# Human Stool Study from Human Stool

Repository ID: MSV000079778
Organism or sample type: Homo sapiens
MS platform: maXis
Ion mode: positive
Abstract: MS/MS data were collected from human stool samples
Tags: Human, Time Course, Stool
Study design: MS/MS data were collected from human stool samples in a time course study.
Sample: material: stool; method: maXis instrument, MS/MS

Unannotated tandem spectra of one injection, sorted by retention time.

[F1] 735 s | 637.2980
peaks <- data.frame(mz = c(119.087, 132.091, 133.097, 141.069, 142.068, 147.115, 161.127, 163.015, 175.012, 189.159, 239.042, 260.989, 295.109, 295.148, 327.227, 335.251, 337.019, 338.021, 351.172, 393.081, 394.085, 395.078, 413.055, 469.111, 470.120, 525.172, 526.176, 527.181, 581.237, 581.342, 582.238, 583.237, 584.236, 634.461, 635.409, 637.298),
  rel = c(18, 17, 21, 19, 20, 90, 22, 28, 20, 44, 56, 20, 54, 20, 27, 40, 333, 43, 20, 469, 88, 19, 35, 106, 32, 376, 108, 30, 999, 18, 345, 90, 27, 28, 19, 362))

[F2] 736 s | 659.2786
peaks <- data.frame(mz = c(131.983, 133.100, 147.116, 161.131, 163.100, 165.106, 190.122, 199.176, 241.162, 294.734, 305.116, 319.254, 331.988, 333.986, 335.164, 335.255, 346.766, 349.274, 359.303, 375.256, 380.717, 391.156, 393.086, 467.330, 500.312, 502.114, 520.175, 559.799, 562.337, 583.245, 607.043, 621.136, 630.749, 642.595, 657.412, 659.279),
  rel = c(27, 55, 27, 36, 31, 33, 30, 28, 28, 27, 29, 27, 31, 29, 28, 49, 29, 37, 34, 32, 27, 58, 50, 51, 28, 34, 32, 30, 28, 35, 34, 28, 30, 29, 41, 999))

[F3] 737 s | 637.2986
peaks <- data.frame(mz = c(98.987, 133.101, 145.027, 147.115, 148.122, 161.132, 177.053, 189.161, 227.042, 239.045, 260.988, 285.245, 295.105, 327.224, 335.249, 336.251, 337.020, 338.023, 339.025, 393.083, 394.087, 413.056, 469.114, 470.121, 525.173, 526.179, 527.185, 581.236, 582.240, 583.240, 583.307, 584.248, 634.470, 635.419, 635.488, 637.298),
  rel = c(18, 25, 26, 108, 18, 20, 23, 31, 24, 52, 17, 19, 32, 23, 29, 45, 486, 48, 18, 476, 105, 20, 119, 22, 459, 100, 57, 999, 370, 93, 34, 37, 22, 28, 19, 263))

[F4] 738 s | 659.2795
peaks <- data.frame(mz = c(107.088, 130.998, 131.089, 139.021, 149.102, 221.129, 225.097, 227.026, 253.201, 257.176, 268.014, 295.127, 296.299, 301.064, 303.147, 305.148, 332.249, 333.184, 335.261, 336.260, 345.273, 346.174, 360.314, 392.164, 412.329, 473.238, 484.128, 539.926, 567.307, 573.060, 583.249, 626.493, 638.290, 639.298, 657.451, 659.278),
  rel = c(42, 45, 42, 39, 46, 42, 37, 42, 41, 38, 42, 41, 51, 37, 37, 45, 38, 41, 80, 40, 43, 44, 39, 49, 46, 51, 38, 43, 40, 44, 39, 38, 60, 57, 94, 999))

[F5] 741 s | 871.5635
peaks <- data.frame(mz = c(120.075, 125.097, 273.079, 311.076, 321.162, 324.011, 345.165, 357.288, 399.101, 423.344, 464.274, 482.277, 485.073, 485.353, 519.486, 526.505, 533.245, 534.252, 535.243, 559.217, 570.911, 575.495, 577.312, 592.259, 592.957, 593.267, 593.335, 594.267, 595.268, 600.496, 629.392, 651.322, 811.533, 819.332, 868.607, 871.569),
  rel = c(61, 124, 62, 61, 63, 68, 61, 62, 76, 63, 125, 64, 62, 86, 63, 62, 430, 189, 66, 62, 69, 138, 63, 239, 62, 938, 64, 260, 98, 62, 62, 69, 80, 67, 72, 999))

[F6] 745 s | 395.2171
peaks <- data.frame(mz = c(116.982, 130.999, 132.995, 145.015, 147.011, 152.993, 153.020, 156.979, 157.015, 158.994, 167.010, 167.036, 169.028, 170.994, 171.027, 173.009, 174.990, 176.984, 177.004, 181.050, 184.984, 185.007, 186.981, 187.006, 187.023, 189.004, 190.998, 195.066, 198.999, 199.022, 203.020, 209.082, 213.041, 313.163, 315.160, 331.175),
  rel = c(252, 349, 156, 152, 210, 155, 228, 190, 175, 610, 212, 225, 174, 650, 156, 670, 999, 342, 274, 186, 386, 473, 308, 205, 239, 774, 192, 160, 337, 341, 156, 196, 221, 360, 171, 279))

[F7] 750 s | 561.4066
peaks <- data.frame(mz = c(107.086, 137.096, 146.127, 148.007, 167.105, 184.122, 186.158, 201.122, 213.171, 233.065, 237.161, 268.933, 271.858, 281.171, 293.249, 299.267, 301.210, 303.232, 309.197, 311.214, 317.238, 321.340, 333.932, 336.229, 337.233, 338.239, 339.247, 387.011, 389.329, 418.312, 448.815, 459.537, 558.368, 559.138, 559.391, 561.407),
  rel = c(53, 63, 57, 51, 52, 50, 51, 50, 51, 52, 50, 60, 52, 92, 53, 57, 74, 51, 135, 53, 56, 57, 72, 50, 313, 157, 206, 50, 77, 53, 50, 57, 84, 84, 125, 999))

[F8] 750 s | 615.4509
peaks <- data.frame(mz = c(85.108, 129.074, 149.096, 151.072, 173.135, 217.116, 236.223, 263.124, 277.217, 280.224, 284.117, 301.218, 313.169, 315.150, 315.179, 318.214, 319.220, 319.258, 321.247, 337.227, 339.241, 357.795, 539.238, 540.256, 571.401, 595.429, 597.439, 598.436, 599.457, 611.327, 612.359, 612.428, 613.354, 613.439, 613.592, 615.449),
  rel = c(63, 79, 126, 82, 74, 64, 69, 66, 82, 99, 87, 66, 88, 86, 67, 125, 146, 112, 127, 224, 93, 68, 137, 98, 66, 67, 132, 83, 88, 64, 77, 148, 66, 653, 65, 999))

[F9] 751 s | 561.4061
peaks <- data.frame(mz = c(122.065, 139.073, 153.097, 159.121, 161.134, 167.118, 173.117, 233.098, 243.916, 249.156, 275.142, 279.154, 279.233, 281.169, 283.186, 302.198, 307.182, 309.192, 311.214, 335.212, 337.231, 338.248, 339.249, 340.243, 391.328, 403.086, 445.234, 463.257, 486.239, 515.286, 516.293, 558.379, 559.268, 559.392, 559.536, 561.407),
  rel = c(54, 53, 72, 52, 50, 51, 67, 51, 51, 68, 51, 52, 65, 118, 105, 70, 77, 92, 70, 111, 198, 64, 127, 98, 54, 56, 51, 55, 51, 52, 101, 50, 271, 212, 52, 999))

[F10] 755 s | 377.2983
peaks <- data.frame(mz = c(128.985, 130.999, 140.992, 142.997, 150.979, 152.998, 153.021, 156.978, 157.013, 165.016, 167.008, 167.035, 169.013, 170.993, 171.029, 174.989, 179.032, 181.011, 181.051, 184.985, 185.009, 185.047, 186.988, 189.004, 195.068, 198.999, 199.023, 203.023, 207.061, 209.078, 213.038, 217.035, 225.044, 253.071, 339.176, 354.192),
  rel = c(127, 331, 139, 333, 140, 135, 167, 233, 343, 140, 136, 353, 135, 374, 147, 576, 195, 119, 400, 400, 999, 157, 126, 912, 123, 261, 432, 241, 177, 163, 140, 142, 133, 146, 127, 234))

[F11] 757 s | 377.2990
peaks <- data.frame(mz = c(130.999, 140.986, 142.996, 145.016, 152.994, 153.020, 154.998, 155.035, 156.980, 157.016, 167.011, 167.034, 170.994, 171.033, 174.989, 176.993, 179.029, 181.052, 183.028, 184.986, 185.008, 189.005, 191.032, 195.067, 198.999, 199.024, 203.020, 209.083, 211.026, 213.043, 221.079, 241.075, 336.176, 337.162, 339.181, 354.197),
  rel = c(371, 257, 170, 142, 155, 386, 245, 196, 166, 251, 181, 424, 652, 137, 893, 137, 136, 286, 128, 420, 999, 448, 168, 530, 131, 539, 212, 169, 159, 220, 144, 155, 142, 177, 337, 137))

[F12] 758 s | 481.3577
peaks <- data.frame(mz = c(131.005, 153.994, 169.011, 242.925, 252.944, 270.922, 270.948, 272.951, 276.947, 276.967, 277.948, 278.953, 281.950, 282.960, 284.965, 290.984, 292.978, 294.951, 294.988, 296.966, 298.958, 298.984, 300.983, 302.972, 306.939, 308.974, 329.000, 335.976, 337.004, 342.980, 349.037, 359.040, 368.042, 385.066, 405.065, 481.357),
  rel = c(221, 205, 241, 252, 303, 299, 243, 212, 285, 248, 210, 254, 207, 310, 288, 203, 232, 285, 207, 301, 210, 254, 368, 203, 212, 236, 207, 216, 230, 250, 248, 299, 207, 292, 314, 999))

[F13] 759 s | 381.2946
peaks <- data.frame(mz = c(128.983, 130.998, 132.996, 140.993, 142.998, 145.014, 153.021, 155.010, 156.978, 157.012, 167.008, 167.035, 170.994, 172.990, 174.988, 176.984, 177.019, 181.050, 183.047, 184.983, 185.009, 186.982, 187.002, 189.004, 190.999, 195.066, 198.999, 199.025, 201.020, 203.019, 213.040, 217.032, 225.040, 227.054, 337.161, 339.175),
  rel = c(228, 392, 222, 237, 211, 205, 653, 222, 204, 322, 186, 398, 844, 286, 858, 280, 154, 320, 192, 320, 999, 265, 345, 697, 375, 259, 324, 461, 242, 486, 173, 162, 163, 225, 211, 189))

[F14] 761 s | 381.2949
peaks <- data.frame(mz = c(130.999, 132.998, 140.991, 142.997, 152.997, 153.021, 155.035, 156.979, 157.012, 158.993, 167.009, 167.035, 169.026, 170.995, 171.025, 172.990, 174.989, 176.984, 177.015, 181.050, 183.044, 184.985, 185.010, 187.005, 189.005, 191.000, 195.065, 199.001, 199.025, 201.016, 203.019, 209.081, 213.040, 239.055, 337.168, 339.180),
  rel = c(324, 157, 160, 310, 139, 245, 155, 237, 222, 166, 169, 440, 137, 525, 139, 308, 575, 258, 157, 209, 178, 240, 999, 360, 780, 311, 264, 270, 551, 179, 310, 157, 182, 153, 157, 209))

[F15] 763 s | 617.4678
peaks <- data.frame(mz = c(84.976, 105.071, 116.073, 119.086, 137.129, 159.113, 171.125, 189.126, 209.129, 215.141, 220.096, 269.080, 279.107, 287.191, 299.143, 299.198, 301.202, 314.197, 317.200, 321.241, 336.182, 337.180, 337.232, 338.229, 339.192, 354.197, 402.975, 500.400, 514.976, 561.244, 597.444, 599.459, 601.476, 614.437, 615.450, 617.468),
  rel = c(60, 57, 55, 56, 64, 63, 59, 57, 89, 59, 59, 60, 71, 88, 86, 69, 74, 82, 98, 64, 109, 89, 95, 70, 57, 110, 63, 56, 59, 106, 67, 150, 67, 146, 630, 999))

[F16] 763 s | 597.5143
peaks <- data.frame(mz = c(107.089, 115.087, 119.082, 120.096, 141.067, 145.102, 163.110, 165.089, 221.154, 223.200, 247.167, 274.191, 281.243, 287.187, 300.207, 313.210, 318.217, 319.207, 322.268, 325.202, 337.279, 338.275, 340.230, 351.297, 352.233, 355.293, 369.308, 427.269, 440.287, 520.339, 577.531, 595.294, 595.351, 595.430, 595.542, 597.514),
  rel = c(337, 891, 388, 312, 296, 307, 466, 563, 999, 326, 463, 390, 388, 302, 304, 331, 291, 310, 337, 474, 372, 501, 450, 603, 692, 530, 331, 345, 530, 320, 423, 587, 302, 326, 638, 471))

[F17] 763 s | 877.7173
peaks <- data.frame(mz = c(146.108, 155.014, 261.144, 263.235, 303.222, 314.282, 327.265, 357.274, 359.191, 429.971, 453.998, 464.270, 465.276, 488.318, 533.137, 534.249, 547.789, 575.392, 575.503, 577.478, 594.283, 595.276, 597.479, 598.481, 599.502, 621.481, 635.377, 647.418, 674.223, 831.524, 839.403, 873.573, 874.574, 875.529, 875.570, 877.715),
  rel = c(64, 66, 63, 62, 91, 67, 64, 98, 83, 70, 66, 101, 79, 71, 77, 89, 69, 66, 152, 63, 110, 336, 187, 143, 98, 118, 61, 66, 66, 61, 84, 180, 141, 70, 66, 999))

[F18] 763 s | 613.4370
peaks <- data.frame(mz = c(109.066, 138.046, 161.131, 166.079, 181.129, 191.141, 203.106, 207.200, 235.101, 265.988, 277.234, 279.232, 281.156, 294.938, 315.224, 317.204, 317.270, 327.223, 328.231, 335.215, 337.230, 363.244, 363.351, 390.869, 402.340, 421.131, 421.368, 444.326, 467.248, 595.420, 597.443, 599.457, 610.435, 611.361, 611.425, 613.435),
  rel = c(73, 139, 78, 72, 84, 107, 88, 73, 97, 78, 77, 103, 73, 77, 93, 101, 88, 104, 133, 163, 140, 79, 87, 73, 84, 79, 87, 78, 85, 182, 148, 96, 93, 125, 430, 999))

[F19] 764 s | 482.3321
peaks <- data.frame(mz = c(177.019, 183.018, 226.905, 227.098, 228.244, 232.922, 244.944, 270.933, 270.956, 276.983, 277.942, 281.943, 284.969, 288.970, 292.955, 296.973, 300.978, 304.989, 309.964, 310.962, 312.944, 319.256, 320.959, 320.998, 322.968, 324.971, 330.996, 334.998, 337.991, 345.009, 346.986, 359.025, 386.037, 405.073, 435.262, 482.332),
  rel = c(171, 175, 164, 329, 180, 167, 227, 216, 184, 167, 208, 184, 236, 160, 182, 160, 177, 184, 171, 192, 166, 370, 195, 242, 182, 221, 205, 199, 171, 186, 194, 318, 166, 283, 197, 999))

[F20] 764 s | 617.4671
peaks <- data.frame(mz = c(88.013, 105.913, 110.106, 111.116, 119.089, 138.053, 141.131, 193.122, 213.072, 277.214, 297.128, 299.129, 305.244, 315.054, 319.217, 321.233, 327.222, 335.214, 336.173, 336.223, 337.174, 337.233, 354.196, 379.462, 433.928, 552.334, 561.238, 599.450, 600.468, 601.463, 612.001, 614.434, 614.506, 615.386, 615.451, 617.469),
  rel = c(59, 53, 51, 49, 58, 56, 79, 78, 73, 63, 74, 117, 58, 54, 106, 142, 59, 102, 64, 58, 80, 74, 102, 64, 54, 50, 64, 172, 51, 85, 51, 157, 53, 101, 985, 999))

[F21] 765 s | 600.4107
peaks <- data.frame(mz = c(115.086, 119.086, 143.083, 145.101, 147.117, 157.102, 159.078, 161.132, 163.108, 165.089, 173.131, 181.121, 185.132, 197.133, 204.145, 207.139, 211.116, 212.155, 221.151, 222.150, 234.159, 274.188, 287.200, 300.198, 312.197, 313.209, 325.215, 327.229, 338.270, 340.235, 341.240, 352.232, 440.284, 520.354, 521.352, 585.384),
  rel = c(574, 277, 221, 183, 185, 348, 292, 168, 189, 460, 243, 258, 176, 228, 182, 189, 273, 180, 999, 262, 185, 265, 315, 179, 236, 411, 182, 295, 216, 588, 170, 190, 311, 274, 258, 170))

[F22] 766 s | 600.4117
peaks <- data.frame(mz = c(115.084, 119.086, 121.099, 133.101, 137.097, 145.101, 147.077, 147.115, 157.099, 159.115, 163.111, 165.089, 197.131, 203.138, 207.132, 221.152, 234.155, 274.192, 287.191, 300.197, 303.234, 325.214, 340.239, 341.246, 352.246, 353.235, 355.289, 383.293, 420.290, 427.279, 440.285, 507.331, 520.353, 597.444, 598.445, 598.516),
  rel = c(165, 222, 249, 206, 153, 218, 202, 172, 154, 416, 342, 580, 267, 310, 162, 999, 165, 173, 198, 331, 161, 273, 281, 236, 175, 217, 164, 159, 222, 186, 263, 169, 218, 299, 183, 193))

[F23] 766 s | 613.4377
peaks <- data.frame(mz = c(131.070, 141.124, 147.112, 149.132, 158.105, 167.177, 195.097, 228.199, 247.131, 254.224, 261.147, 264.211, 273.177, 279.231, 283.119, 290.888, 299.130, 327.224, 328.230, 337.229, 346.201, 357.122, 359.217, 371.265, 387.239, 399.276, 458.302, 465.338, 511.346, 517.386, 561.340, 572.010, 597.443, 599.465, 611.421, 613.435),
  rel = c(127, 98, 135, 139, 97, 100, 180, 100, 98, 103, 100, 107, 117, 107, 130, 110, 112, 195, 195, 313, 101, 129, 118, 101, 176, 100, 115, 109, 109, 120, 120, 100, 188, 109, 366, 999))

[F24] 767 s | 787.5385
peaks <- data.frame(mz = c(127.108, 137.066, 161.066, 171.109, 181.089, 184.073, 187.130, 203.146, 223.168, 227.035, 237.220, 277.204, 291.189, 338.192, 349.264, 350.112, 360.307, 364.014, 366.190, 378.294, 382.193, 384.294, 395.256, 396.251, 409.215, 413.234, 417.236, 487.274, 502.257, 529.255, 729.317, 733.731, 734.103, 784.508, 785.513, 787.541),
  rel = c(53, 53, 47, 49, 51, 454, 44, 46, 55, 43, 48, 52, 47, 54, 42, 44, 43, 43, 42, 48, 58, 54, 202, 61, 46, 43, 44, 48, 56, 47, 50, 52, 45, 45, 76, 999))

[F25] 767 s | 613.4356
peaks <- data.frame(mz = c(107.088, 111.078, 111.116, 115.096, 119.088, 121.097, 133.101, 151.148, 162.905, 174.028, 189.134, 194.087, 207.140, 231.098, 247.130, 275.130, 277.250, 279.234, 286.185, 311.280, 313.120, 317.203, 319.245, 327.224, 330.234, 335.216, 337.236, 338.239, 351.298, 403.362, 540.389, 542.132, 561.420, 595.431, 611.424, 613.436),
  rel = c(81, 109, 138, 80, 77, 75, 80, 77, 77, 90, 88, 83, 145, 77, 98, 83, 76, 174, 77, 84, 79, 250, 121, 171, 113, 177, 299, 87, 116, 126, 76, 77, 92, 87, 357, 999))

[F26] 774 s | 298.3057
peaks <- data.frame(mz = c(95.088, 102.093, 103.072, 115.961, 117.974, 119.953, 131.124, 135.123, 142.121, 143.086, 157.880, 159.981, 163.140, 168.913, 173.059, 175.113, 176.866, 192.909, 203.877, 204.104, 210.880, 212.872, 214.208, 215.146, 215.887, 217.868, 218.797, 228.929, 233.893, 235.938, 237.091, 251.111, 257.259, 269.213, 271.200, 298.306),
  rel = c(115, 200, 86, 229, 118, 107, 93, 89, 86, 93, 96, 110, 87, 93, 92, 87, 93, 92, 87, 99, 177, 86, 90, 182, 183, 101, 93, 92, 87, 90, 98, 104, 147, 87, 93, 999))

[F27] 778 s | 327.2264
peaks <- data.frame(mz = c(45.994, 50.939, 107.084, 124.094, 128.096, 140.986, 145.000, 153.988, 159.114, 178.008, 192.890, 199.022, 207.120, 208.097, 210.818, 210.882, 212.864, 215.887, 217.882, 221.869, 232.850, 233.896, 234.887, 235.094, 236.281, 238.880, 245.882, 257.881, 261.894, 263.040, 279.904, 283.223, 311.181, 325.205, 325.249, 327.227),
  rel = c(75, 77, 78, 90, 82, 75, 96, 77, 90, 74, 74, 93, 79, 75, 81, 156, 85, 181, 149, 77, 82, 146, 88, 105, 81, 105, 131, 78, 119, 92, 86, 81, 77, 198, 123, 999))

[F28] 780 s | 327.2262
peaks <- data.frame(mz = c(102.088, 109.099, 115.962, 116.971, 117.964, 137.129, 143.987, 153.974, 162.069, 163.123, 170.102, 171.132, 189.124, 204.878, 205.878, 210.883, 211.139, 215.885, 217.880, 220.870, 222.865, 230.874, 233.895, 235.895, 238.876, 243.877, 244.898, 248.849, 256.890, 262.892, 263.059, 280.147, 286.117, 289.219, 325.218, 327.229),
  rel = c(102, 96, 170, 184, 104, 91, 91, 114, 91, 102, 96, 96, 93, 107, 109, 128, 94, 152, 142, 277, 155, 157, 290, 147, 266, 194, 104, 94, 115, 133, 114, 104, 96, 93, 104, 999))

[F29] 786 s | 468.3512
peaks <- data.frame(mz = c(113.001, 127.988, 140.997, 149.133, 162.901, 165.091, 166.094, 172.991, 173.996, 176.961, 186.066, 197.944, 202.167, 204.076, 210.089, 213.049, 219.047, 233.010, 249.084, 271.164, 288.118, 291.034, 293.153, 305.278, 306.288, 311.978, 323.111, 348.034, 381.292, 396.247, 400.930, 410.930, 457.753, 462.409, 466.540, 468.354),
  rel = c(193, 163, 145, 219, 150, 142, 160, 150, 150, 153, 147, 153, 142, 155, 173, 163, 168, 158, 147, 216, 153, 158, 203, 180, 178, 158, 142, 183, 163, 145, 147, 150, 155, 160, 155, 999))

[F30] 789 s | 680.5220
peaks <- data.frame(mz = c(148.113, 155.001, 189.121, 243.171, 252.266, 264.268, 265.279, 270.274, 285.261, 312.288, 313.254, 313.278, 314.261, 318.982, 333.199, 367.199, 376.197, 381.137, 390.275, 462.504, 478.277, 506.478, 508.503, 509.016, 509.512, 510.513, 520.504, 525.339, 538.516, 539.521, 539.622, 540.518, 599.385, 624.178, 641.194, 653.313),
  rel = c(89, 102, 95, 123, 96, 105, 149, 91, 96, 235, 121, 155, 95, 89, 91, 110, 102, 93, 89, 118, 95, 131, 999, 93, 480, 228, 220, 92, 933, 321, 96, 164, 164, 92, 172, 95))
